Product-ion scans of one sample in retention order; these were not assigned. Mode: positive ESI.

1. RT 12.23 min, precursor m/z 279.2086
#m/z | intensidad %
117.023 | 2.9
149.115 | 74.7
176.178 | 1.2
191.123 | 5.1
201.126 | 6.4
204.148 | 1.2
205.168 | 48.0
219.136 | 100.0
223.118 | 2.3
236.242 | 2.7
238.175 | 7.8
260.235 | 2.9

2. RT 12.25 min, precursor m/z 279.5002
#m/z | intensidad %
149.145 | 80.0
166.920 | 1.1
167.150 | 6.4
201.138 | 21.6
202.022 | 1.1
204.866 | 21.5
205.144 | 23.4
219.108 | 100.0
223.258 | 4.8
225.242 | 4.2
247.179 | 4.5
263.180 | 4.9

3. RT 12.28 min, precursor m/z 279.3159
#m/z | intensidad %
149.153 | 100.0
177.023 | 1.5
201.079 | 22.8
205.106 | 25.8
215.211 | 3.3
219.120 | 97.9
223.178 | 2.2
237.211 | 4.8
251.149 | 5.9

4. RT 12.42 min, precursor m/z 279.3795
#m/z | intensidad %
149.135 | 64.9
187.180 | 3.4
201.097 | 17.2
205.115 | 34.9
215.179 | 1.4
219.130 | 100.0
243.117 | 3.7

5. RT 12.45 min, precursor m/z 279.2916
#m/z | intensidad %
149.112 | 64.7
182.148 | 1.7
201.114 | 18.6
204.762 | 2.1
205.143 | 44.4
219.133 | 100.0
223.190 | 2.9
232.286 | 6.2
235.242 | 2.7
246.212 | 3.4
251.211 | 2.0
254.210 | 3.0
255.148 | 3.0
261.242 | 2.9
269.181 | 7.6
270.148 | 8.0

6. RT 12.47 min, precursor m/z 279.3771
#m/z | intensidad %
149.114 | 62.2
153.117 | 1.2
164.180 | 3.7
183.211 | 2.2
201.088 | 16.2
205.097 | 34.5
219.119 | 100.0
220.273 | 1.9
223.242 | 3.5
242.930 | 3.5
247.054 | 3.4
260.198 | 2.1
261.317 | 4.7

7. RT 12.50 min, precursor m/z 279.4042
#m/z | intensidad %
149.116 | 40.0
167.180 | 3.0
177.178 | 1.0
191.118 | 3.1
195.116 | 1.2
201.153 | 11.1
205.039 | 11.0
206.120 | 2.2
219.136 | 100.0
223.179 | 2.1
243.122 | 2.1
261.179 | 4.2

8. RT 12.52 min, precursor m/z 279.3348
#m/z | intensidad %
149.127 | 99.1
153.023 | 3.7
161.117 | 3.2
177.107 | 7.2
201.194 | 16.8
205.143 | 19.6
215.180 | 4.5
219.138 | 100.0
223.025 | 1.6
236.273 | 2.7
243.258 | 5.7
260.305 | 13.8
262.148 | 4.3

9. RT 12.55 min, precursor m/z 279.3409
#m/z | intensidad %
149.130 | 76.2
150.147 | 1.2
175.023 | 2.0
187.148 | 2.8
191.099 | 4.3
201.021 | 12.3
204.179 | 2.1
205.115 | 41.5
219.108 | 100.0
237.179 | 4.5
247.211 | 3.7
255.178 | 1.6
260.243 | 6.4
261.294 | 9.0

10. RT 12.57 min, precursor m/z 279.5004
#m/z | intensidad %
149.109 | 52.3
165.086 | 1.9
173.211 | 1.4
191.055 | 2.5
201.161 | 14.2
205.104 | 21.4
219.123 | 100.0
220.100 | 4.1
223.180 | 4.1
233.086 | 2.7
240.180 | 1.9
256.023 | 2.0
261.214 | 5.7

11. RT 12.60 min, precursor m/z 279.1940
#m/z | intensidad %
149.131 | 68.9
169.172 | 5.0
171.086 | 1.4
190.086 | 1.7
201.107 | 19.0
203.075 | 2.5
205.136 | 36.1
219.127 | 100.0
225.023 | 2.6
232.054 | 1.0
246.211 | 1.5
247.305 | 3.4
248.180 | 5.0
260.304 | 1.7

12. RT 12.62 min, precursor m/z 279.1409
#m/z | intensidad %
147.086 | 2.2
149.105 | 61.1
188.161 | 6.3
201.060 | 8.1
205.153 | 48.2
209.086 | 4.1
215.273 | 4.0
219.116 | 100.0
223.200 | 8.3
243.242 | 4.6
261.321 | 4.4
277.272 | 1.1

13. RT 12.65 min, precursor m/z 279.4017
#m/z | intensidad %
109.086 | 3.5
149.129 | 54.1
150.023 | 1.1
159.086 | 4.6
167.054 | 1.6
178.117 | 1.6
191.086 | 1.5
194.242 | 3.6
201.171 | 21.9
204.088 | 3.7
204.936 | 7.0
205.180 | 28.6
216.148 | 2.1
219.123 | 100.0
243.180 | 5.0
261.182 | 9.8
276.898 | 2.4

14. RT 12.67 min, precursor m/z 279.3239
#m/z | intensidad %
149.113 | 92.2
174.149 | 3.5
187.148 | 8.6
191.087 | 2.9
201.054 | 9.3
201.227 | 7.0
205.139 | 27.5
219.148 | 100.0
222.086 | 5.6
243.242 | 5.3

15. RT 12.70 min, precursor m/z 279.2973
#m/z | intensidad %
139.118 | 1.2
149.125 | 82.0
174.179 | 2.0
201.094 | 17.1
205.150 | 43.7
218.211 | 1.8
219.158 | 100.0
221.179 | 1.3
234.241 | 1.1
261.258 | 9.1

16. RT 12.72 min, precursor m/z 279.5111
#m/z | intensidad %
149.162 | 100.0
161.211 | 2.1
173.192 | 2.6
191.104 | 4.6
201.149 | 17.6
204.237 | 3.2
205.086 | 48.5
215.273 | 2.6
219.120 | 96.3
220.023 | 4.0
223.178 | 11.6
243.179 | 3.5
261.283 | 5.0

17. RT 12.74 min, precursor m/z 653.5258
#m/z | intensidad %
472.680 | 22.6
473.311 | 100.0
473.552 | 42.8
473.962 | 12.7
491.226 | 7.3
635.367 | 13.4
651.023 | 10.2

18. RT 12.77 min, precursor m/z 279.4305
#m/z | intensidad %
149.104 | 100.0
151.179 | 3.0
165.103 | 5.2
173.099 | 2.7
191.023 | 3.0
201.165 | 10.7
205.121 | 30.7
219.132 | 89.8
261.234 | 11.1

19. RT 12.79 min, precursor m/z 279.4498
#m/z | intensidad %
149.122 | 67.2
149.961 | 6.2
173.210 | 1.3
201.115 | 21.3
205.194 | 49.5
219.112 | 100.0
223.273 | 2.8
242.179 | 1.6
261.273 | 5.6

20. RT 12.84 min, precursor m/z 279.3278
#m/z | intensidad %
139.148 | 2.0
149.123 | 97.7
162.179 | 4.7
167.054 | 1.9
201.042 | 10.7
201.241 | 2.1
205.180 | 43.9
219.148 | 100.0
223.117 | 7.0
237.992 | 4.2
260.242 | 9.2
261.305 | 4.2

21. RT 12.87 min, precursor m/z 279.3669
#m/z | intensidad %
149.121 | 55.8
159.180 | 2.1
201.138 | 11.6
205.173 | 23.0
215.148 | 3.6
216.211 | 3.5
219.128 | 100.0
243.233 | 5.1
247.304 | 1.5
261.328 | 4.5

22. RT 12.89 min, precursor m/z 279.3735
#m/z | intensidad %
149.109 | 61.8
163.178 | 1.2
195.242 | 4.0
201.113 | 25.4
205.148 | 19.7
216.024 | 1.0
219.104 | 100.0
234.179 | 2.2
242.211 | 3.3

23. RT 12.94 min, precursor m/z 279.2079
#m/z | intensidad %
149.116 | 100.0
171.054 | 3.6
191.116 | 2.8
201.059 | 14.3
201.186 | 2.4
205.108 | 42.0
205.260 | 2.4
211.086 | 2.6
215.204 | 5.9
219.142 | 86.0
233.236 | 8.8
243.281 | 1.2
261.320 | 9.3

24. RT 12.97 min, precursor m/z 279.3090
#m/z | intensidad %
149.113 | 100.0
171.177 | 3.0
173.148 | 2.6
201.237 | 10.6
205.076 | 31.2
219.131 | 86.5
223.090 | 3.5
260.150 | 3.1
263.086 | 7.3

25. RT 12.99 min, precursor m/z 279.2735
#m/z | intensidad %
149.098 | 58.7
167.117 | 3.3
179.148 | 1.2
201.089 | 5.2
205.152 | 32.8
219.120 | 100.0
222.180 | 2.2
223.071 | 5.1
261.273 | 3.2

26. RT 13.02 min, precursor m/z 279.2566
#m/z | intensidad %
145.117 | 2.8
149.112 | 100.0
162.148 | 2.1
175.117 | 1.7
201.133 | 18.8
205.135 | 16.5
209.210 | 1.6
219.130 | 99.6
237.180 | 2.5
238.023 | 3.1
243.278 | 1.9
258.117 | 2.7
261.252 | 5.5
264.211 | 2.2

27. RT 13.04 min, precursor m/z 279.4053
#m/z | intensidad %
149.128 | 61.7
165.180 | 1.3
187.131 | 2.1
193.211 | 2.2
201.151 | 11.6
205.111 | 46.6
219.130 | 100.0
223.108 | 3.9
223.265 | 1.3
243.236 | 4.1
260.305 | 4.9
261.283 | 14.5

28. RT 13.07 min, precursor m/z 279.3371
#m/z | intensidad %
147.145 | 3.2
149.127 | 77.3
159.158 | 1.9
167.179 | 4.3
171.148 | 3.0
173.179 | 1.3
187.179 | 2.3
189.242 | 1.9
201.123 | 11.4
205.143 | 41.3
215.179 | 1.7
219.132 | 100.0
223.201 | 5.8
233.137 | 2.4
261.221 | 7.0
262.212 | 2.3

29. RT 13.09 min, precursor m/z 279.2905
#m/z | intensidad %
145.148 | 2.5
149.123 | 51.6
166.955 | 1.0
189.211 | 2.3
191.179 | 3.2
201.109 | 14.9
205.051 | 14.9
205.204 | 2.8
215.174 | 3.2
219.099 | 100.0
223.182 | 3.6
261.267 | 24.5

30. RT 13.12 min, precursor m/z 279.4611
#m/z | intensidad %
111.148 | 2.6
149.119 | 85.0
167.117 | 1.2
201.105 | 19.2
205.110 | 43.2
219.109 | 100.0
223.242 | 2.7
226.148 | 1.4
243.273 | 2.4

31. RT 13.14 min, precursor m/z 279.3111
#m/z | intensidad %
149.111 | 98.6
191.212 | 1.0
201.065 | 9.7
205.092 | 11.6
219.127 | 100.0
229.086 | 2.8
234.210 | 2.1
261.173 | 5.8
262.774 | 3.8

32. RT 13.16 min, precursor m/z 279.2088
#m/z | intensidad %
149.134 | 100.0
187.086 | 4.9
201.182 | 27.2
205.039 | 24.1
215.054 | 6.4
219.099 | 85.4
223.143 | 5.2
235.242 | 1.3
243.287 | 9.0
261.213 | 6.4

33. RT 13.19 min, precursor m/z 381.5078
#m/z | intensidad %
115.147 | 7.0
155.143 | 5.6
163.187 | 9.7
169.198 | 16.7
171.156 | 9.9
173.127 | 7.3
179.208 | 15.0
181.121 | 14.4
187.188 | 12.7
197.202 | 26.4
199.246 | 12.4
201.171 | 10.0
205.241 | 9.2
215.165 | 23.2
225.195 | 17.4
229.269 | 11.1
243.203 | 100.0
247.239 | 7.5
261.155 | 54.8
275.226 | 17.9
279.156 | 7.7
293.126 | 7.6

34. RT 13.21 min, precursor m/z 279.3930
#m/z | intensidad %
149.101 | 95.8
150.180 | 1.5
167.095 | 9.4
191.146 | 3.3
201.138 | 14.1
205.140 | 31.0
209.180 | 4.2
219.117 | 100.0
223.194 | 9.9
247.242 | 1.8

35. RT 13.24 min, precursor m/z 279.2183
#m/z | intensidad %
149.086 | 84.4
167.087 | 7.9
190.054 | 1.8
201.153 | 16.4
204.833 | 9.7
205.142 | 20.4
215.148 | 1.5
219.108 | 100.0
219.991 | 1.5
235.273 | 2.5
261.261 | 8.6

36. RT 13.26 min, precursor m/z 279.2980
#m/z | intensidad %
95.117 | 2.6
149.138 | 78.2
150.117 | 2.3
191.150 | 3.2
201.142 | 17.5
205.102 | 25.0
219.165 | 100.0
223.147 | 14.4
225.148 | 3.4
234.210 | 2.6
243.211 | 4.8
260.180 | 4.5
261.137 | 1.9

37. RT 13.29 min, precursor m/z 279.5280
#m/z | intensidad %
149.125 | 80.6
167.106 | 1.9
173.055 | 1.8
201.147 | 11.8
205.138 | 36.7
219.120 | 100.0
220.054 | 2.8
243.242 | 1.3
251.930 | 1.9
255.961 | 2.9
261.286 | 7.3
262.212 | 1.2

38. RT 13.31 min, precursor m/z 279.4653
#m/z | intensidad %
149.124 | 58.5
161.148 | 1.6
201.103 | 26.8
205.160 | 25.3
217.179 | 3.0
219.126 | 100.0
233.211 | 3.4
237.273 | 2.8
261.257 | 2.9

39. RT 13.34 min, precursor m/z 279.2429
#m/z | intensidad %
97.086 | 2.0
137.023 | 2.3
149.112 | 72.3
161.179 | 2.0
187.211 | 1.5
197.180 | 3.4
201.111 | 14.9
202.086 | 2.8
205.117 | 34.3
215.224 | 5.5
219.121 | 100.0
220.023 | 1.8
222.242 | 1.3
223.192 | 5.6
257.028 | 2.2
261.067 | 4.5
261.238 | 1.0

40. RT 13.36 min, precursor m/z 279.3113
#m/z | intensidad %
145.179 | 5.4
149.116 | 100.0
191.095 | 9.3
193.086 | 2.4
201.129 | 11.1
205.160 | 49.1
209.149 | 3.4
219.128 | 77.1
223.179 | 2.7
232.273 | 4.0
243.242 | 2.1
251.117 | 1.4
261.116 | 1.2

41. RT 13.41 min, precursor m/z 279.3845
#m/z | intensidad %
149.116 | 80.6
173.066 | 2.4
190.992 | 3.1
191.216 | 5.2
201.129 | 15.2
204.777 | 2.5
205.188 | 28.0
219.125 | 100.0
223.199 | 7.7
233.211 | 3.0
243.242 | 6.5
261.189 | 3.6

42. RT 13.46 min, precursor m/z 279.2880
#m/z | intensidad %
123.086 | 2.3
149.117 | 94.9
162.179 | 2.0
171.211 | 2.2
173.054 | 5.1
190.148 | 4.0
191.166 | 4.7
201.151 | 12.7
205.161 | 51.4
207.086 | 5.5
215.064 | 3.8
219.146 | 100.0
223.234 | 5.1
242.111 | 1.4
261.311 | 4.8

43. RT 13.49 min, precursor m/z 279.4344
#m/z | intensidad %
119.148 | 1.1
149.153 | 64.9
173.156 | 6.3
177.179 | 1.6
187.180 | 2.8
191.085 | 1.2
201.113 | 12.6
205.135 | 58.4
215.148 | 1.4
219.121 | 100.0
223.211 | 1.2
233.148 | 4.7
235.210 | 2.9

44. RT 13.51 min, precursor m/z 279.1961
#m/z | intensidad %
115.148 | 5.7
137.179 | 2.0
149.127 | 86.4
159.179 | 5.8
201.060 | 21.8
205.100 | 28.2
215.179 | 2.8
219.131 | 100.0
220.274 | 2.2
223.116 | 4.3
233.148 | 3.7
257.217 | 1.4
260.195 | 7.0
261.157 | 7.5
261.326 | 1.6

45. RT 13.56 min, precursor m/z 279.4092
#m/z | intensidad %
137.148 | 2.4
147.148 | 4.4
149.106 | 66.7
161.147 | 1.0
191.148 | 3.3
201.136 | 8.0
202.117 | 2.5
205.134 | 18.8
205.252 | 2.8
206.991 | 1.8
219.154 | 100.0
223.117 | 4.1
233.165 | 4.1
261.257 | 3.2
262.234 | 1.7

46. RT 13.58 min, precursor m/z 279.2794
#m/z | intensidad %
117.085 | 1.5
123.117 | 2.2
149.125 | 36.0
151.116 | 1.4
183.148 | 1.0
201.148 | 29.4
205.068 | 13.4
205.235 | 7.1
219.133 | 100.0
221.085 | 1.0
223.195 | 8.0
236.930 | 1.1
256.054 | 3.8
261.275 | 4.1
270.273 | 4.8

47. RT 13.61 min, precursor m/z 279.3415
#m/z | intensidad %
149.094 | 90.4
153.117 | 2.6
162.149 | 3.9
191.054 | 4.2
201.134 | 30.1
205.053 | 33.6
219.132 | 100.0
237.117 | 1.5
243.189 | 9.4
261.242 | 2.1

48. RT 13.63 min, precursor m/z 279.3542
#m/z | intensidad %
149.109 | 72.5
159.023 | 6.1
176.991 | 2.2
191.148 | 2.6
201.096 | 31.3
205.121 | 18.8
219.164 | 100.0
223.104 | 11.5
261.091 | 4.6
261.300 | 6.7

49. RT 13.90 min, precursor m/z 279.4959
#m/z | intensidad %
149.141 | 67.5
167.183 | 1.6
175.146 | 1.1
191.085 | 2.2
201.143 | 17.7
205.183 | 25.4
219.143 | 100.0
223.105 | 1.4
225.023 | 1.2
237.909 | 4.0
243.179 | 1.1
256.148 | 2.1

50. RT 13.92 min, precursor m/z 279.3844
#m/z | intensidad %
149.094 | 82.3
166.179 | 1.1
183.179 | 3.9
191.167 | 4.6
201.124 | 19.2
204.087 | 1.1
205.032 | 33.2
212.085 | 2.3
215.117 | 1.7
219.097 | 100.0
220.251 | 2.9
233.254 | 5.9
260.273 | 2.4
261.279 | 4.5
269.836 | 5.2
270.711 | 1.4

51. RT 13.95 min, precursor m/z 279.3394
#m/z | intensidad %
149.135 | 100.0
173.148 | 4.3
181.210 | 1.4
187.210 | 1.6
201.133 | 14.9
205.027 | 29.0
205.210 | 9.9
219.135 | 73.6
223.207 | 4.2
233.138 | 10.3

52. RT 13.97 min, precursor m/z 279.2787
#m/z | intensidad %
149.144 | 65.9
191.186 | 2.8
201.156 | 6.1
205.121 | 26.7
219.133 | 100.0
223.086 | 3.3
251.305 | 2.3
258.180 | 2.1
260.273 | 1.0
261.242 | 4.9

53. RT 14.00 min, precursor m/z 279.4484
#m/z | intensidad %
149.107 | 49.2
173.179 | 4.6
191.086 | 2.7
201.107 | 20.9
204.769 | 2.4
205.107 | 24.1
219.126 | 100.0
224.992 | 2.9
235.273 | 4.3
243.148 | 2.2
261.149 | 2.0

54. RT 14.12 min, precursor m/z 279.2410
#m/z | intensidad %
149.123 | 69.3
167.086 | 3.8
189.871 | 1.1
191.150 | 2.2
197.148 | 5.2
201.103 | 18.5
205.109 | 25.4
209.242 | 5.7
214.179 | 2.0
219.137 | 100.0
251.273 | 3.3
261.180 | 3.6
263.054 | 1.4

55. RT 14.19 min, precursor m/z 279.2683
#m/z | intensidad %
113.023 | 4.5
149.102 | 85.4
173.086 | 2.4
201.103 | 28.2
205.164 | 26.3
219.118 | 100.0
220.117 | 5.1
223.245 | 4.9
225.273 | 2.1
233.210 | 2.2

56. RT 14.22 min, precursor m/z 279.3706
#m/z | intensidad %
149.130 | 50.7
199.179 | 1.1
201.083 | 9.5
205.100 | 20.4
215.242 | 2.3
219.140 | 100.0
221.180 | 1.3
222.961 | 7.3
259.148 | 4.1

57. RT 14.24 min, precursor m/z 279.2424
#m/z | intensidad %
135.023 | 1.6
136.178 | 1.4
149.136 | 60.2
167.085 | 1.9
173.179 | 6.8
191.118 | 3.5
201.098 | 30.0
205.127 | 34.2
219.131 | 100.0
233.054 | 1.9

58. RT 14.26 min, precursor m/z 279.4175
#m/z | intensidad %
119.148 | 1.7
149.155 | 73.4
163.148 | 2.2
167.024 | 1.8
201.106 | 21.4
204.181 | 2.3
204.834 | 9.1
205.142 | 34.6
218.273 | 3.7
219.109 | 100.0
222.117 | 3.0
222.998 | 3.9
223.193 | 2.5
261.300 | 3.5

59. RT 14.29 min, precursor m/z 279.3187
#m/z | intensidad %
122.117 | 1.8
137.117 | 6.5
149.111 | 100.0
165.148 | 2.2
167.053 | 1.3
173.084 | 1.7
191.086 | 1.9
201.115 | 38.1
203.929 | 2.4
205.167 | 57.5
214.211 | 1.6
219.128 | 95.6
221.211 | 5.6
223.179 | 4.9
233.242 | 3.9
242.304 | 2.1
247.209 | 1.2
260.167 | 9.3
261.119 | 6.5

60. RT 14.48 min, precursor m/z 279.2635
#m/z | intensidad %
149.128 | 98.0
185.179 | 2.3
189.148 | 4.1
199.117 | 3.2
201.126 | 18.3
205.098 | 21.3
219.125 | 100.0
259.710 | 1.1
261.329 | 5.1

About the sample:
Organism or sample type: Chlosyne lacinia
Extract: methanol:water 7:3
Method: positive mode, ion trap
Material: feces
Data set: C.lacinia e T. diversifolia
